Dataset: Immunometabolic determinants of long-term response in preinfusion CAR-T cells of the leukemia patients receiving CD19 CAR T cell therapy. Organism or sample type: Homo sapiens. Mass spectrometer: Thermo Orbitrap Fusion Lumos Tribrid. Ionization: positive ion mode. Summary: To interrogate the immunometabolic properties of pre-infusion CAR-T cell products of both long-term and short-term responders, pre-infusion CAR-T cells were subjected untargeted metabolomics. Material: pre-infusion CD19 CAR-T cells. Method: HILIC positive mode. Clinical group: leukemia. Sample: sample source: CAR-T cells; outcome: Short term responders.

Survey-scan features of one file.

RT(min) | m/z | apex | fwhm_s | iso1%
6.56 | 290.8838 | 4.4e5 | 5 | -
6.56 | 94.9295 | 4.1e5 | 8 | -
6.56 | 314.8983 | 2.1e5 | 5 | -
6.56 | 594.8772 | 2.1e5 | 5 | -
6.56 | 335.8687 | 2.1e5 | 5 | -
6.56 | 408.8249 | 2.0e5 | 4 | -
6.56 | 232.8110 | 2.0e5 | 7 | -
6.56 | 470.8061 | 1.7e5 | 4 | -
6.56 | 459.9576 | 1.6e5 | 5 | -
6.56 | 700.7585 | 1.4e5 | 2 | -
6.56 | 330.7883 | 1.4e5 | 4 | -
6.56 | 210.8726 | 1.4e5 | 4 | -
6.56 | 582.7716 | 1.2e5 | 4 | -
6.56 | 490.8834 | 1.1e5 | 5 | -
6.56 | 531.8240 | 1.0e5 | 4 | -
6.56 | 588.8599 | 9.5e4 | 4 | -
6.56 | 557.9347 | 9.5e4 | 4 | -
6.56 | 655.9116 | 9.3e4 | 2 | -
6.56 | 206.9820 | 9.2e4 | 5 | -
6.57 | 532.8451 | 7.4e5 | 3 | 14
6.57 | 434.8678 | 6.8e5 | 3 | -
6.57 | 630.8222 | 5.7e5 | 3 | 15
6.57 | 318.8788 | 4.8e5 | 4 | -
6.57 | 708.8277 | 4.6e5 | 4 | -
6.57 | 140.9363 | 4.0e5 | 4 | -
6.57 | 372.8293 | 3.5e5 | 4 | -
6.57 | 178.2837 | 3.2e5 | 3 | -
6.57 | 462.9069 | 3.0e5 | 5 | -
6.57 | 602.7809 | 2.1e5 | 4 | -
6.57 | 728.7991 | 2.0e5 | 3 | -
6.57 | 604.7785 | 1.9e5 | 4 | -
6.57 | 366.9279 | 1.8e5 | 5 | -
6.57 | 220.9017 | 1.8e5 | 4 | -
6.57 | 116.8909 | 1.7e5 | 4 | -
6.57 | 230.9954 | 1.7e5 | 6 | -
6.57 | 560.8839 | 1.6e5 | 4 | -
6.57 | 320.9167 | 1.6e5 | 4 | -
6.57 | 614.8480 | 1.5e5 | 2 | -
6.57 | 320.8771 | 1.5e5 | 3 | -
6.57 | 516.8709 | 1.4e5 | 4 | -
6.57 | 418.8938 | 1.4e5 | 3 | -
6.57 | 464.9047 | 1.3e5 | 4 | -
6.57 | 83.2243 | 1.2e5 | 4 | -
6.57 | 192.9664 | 1.2e5 | 5 | -
6.57 | 514.8333 | 1.1e5 | 2 | -
6.57 | 164.9350 | 1.1e5 | 4 | -
6.57 | 562.8822 | 1.0e5 | 4 | -
6.57 | 152.9351 | 1.0e5 | 4 | -
6.57 | 225.9702 | 9.9e4 | 5 | -
6.57 | 390.2773 | 9.8e4 | 6 | -
6.57 | 122.9245 | 9.7e4 | 4 | -
6.57 | 658.8607 | 9.5e4 | 4 | -
6.57 | 194.9458 | 9.5e4 | 5 | -
6.57 | 109.9167 | 9.4e4 | 5 | -
6.57 | 201.0695 | 8.4e4 | 5 | -
6.58 | 114.8928 | 7.4e5 | 4 | -
6.58 | 240.1725 | 3.9e5 | 6 | -
6.58 | 504.8039 | 3.3e5 | 4 | -
6.58 | 406.8270 | 3.2e5 | 4 | -
6.58 | 506.8015 | 2.5e5 | 4 | -
6.58 | 710.8262 | 2.2e5 | 3 | -
6.58 | 79.9896 | 2.0e5 | 5 | -
6.58 | 312.8455 | 1.5e5 | 4 | -
6.58 | 83.2228 | 1.4e5 | 4 | -
6.58 | 202.0887 | 1.0e5 | 5 | -
6.58 | 666.7598 | 9.8e4 | 2 | -
6.58 | 166.9506 | 9.4e4 | 4 | -
6.58 | 175.1077 | 8.8e4 | 8 | -
6.58 | 629.8004 | 8.7e4 | 3 | -
6.59 | 178.8735 | 3.9e5 | 5 | -
6.59 | 139.9146 | 3.3e5 | 9 | -
6.59 | 402.0981 | 2.9e5 | 5 | -
6.59 | 237.8917 | 2.6e5 | 6 | -
6.59 | 165.9303 | 2.6e5 | 5 | -
6.59 | 212.8519 | 1.9e5 | 7 | -
6.59 | 365.9206 | 1.8e5 | 6 | -
6.59 | 410.8792 | 1.8e5 | 5 | -
6.59 | 304.0616 | 1.6e5 | 5 | -
6.59 | 233.0092 | 1.6e5 | 4 | -
6.59 | 484.7939 | 1.6e5 | 5 | -
6.59 | 433.8459 | 1.5e5 | 4 | -
6.59 | 294.8735 | 1.5e5 | 6 | -
6.59 | 327.1207 | 1.4e5 | 6 | -
6.59 | 374.8274 | 1.2e5 | 5 | -
6.59 | 692.8538 | 1.0e5 | 4 | -
6.59 | 339.1205 | 9.9e4 | 7 | -
6.60 | 294.9296 | 4.1e5 | 7 | -
6.60 | 312.9024 | 4.0e5 | 7 | -
6.60 | 386.8171 | 1.6e5 | 5 | -
6.60 | 356.8553 | 1.1e5 | 6 | -
6.60 | 544.7607 | 1.1e5 | 5 | -
6.60 | 446.7837 | 9.8e4 | 6 | -
6.60 | 190.0033 | 9.6e4 | 6 | -
6.60 | 596.8759 | 9.2e4 | 4 | -
6.60 | 232.0738 | 9.2e4 | 5 | -
6.60 | 412.8762 | 8.7e4 | 5 | -
6.61 | 195.0531 | 6.2e5 | 6 | 12
6.61 | 345.1309 | 1.8e5 | 7 | -
6.61 | 369.9152 | 8.7e4 | 7 | -
6.62 | 233.0788 | 3.9e5 | 7 | -
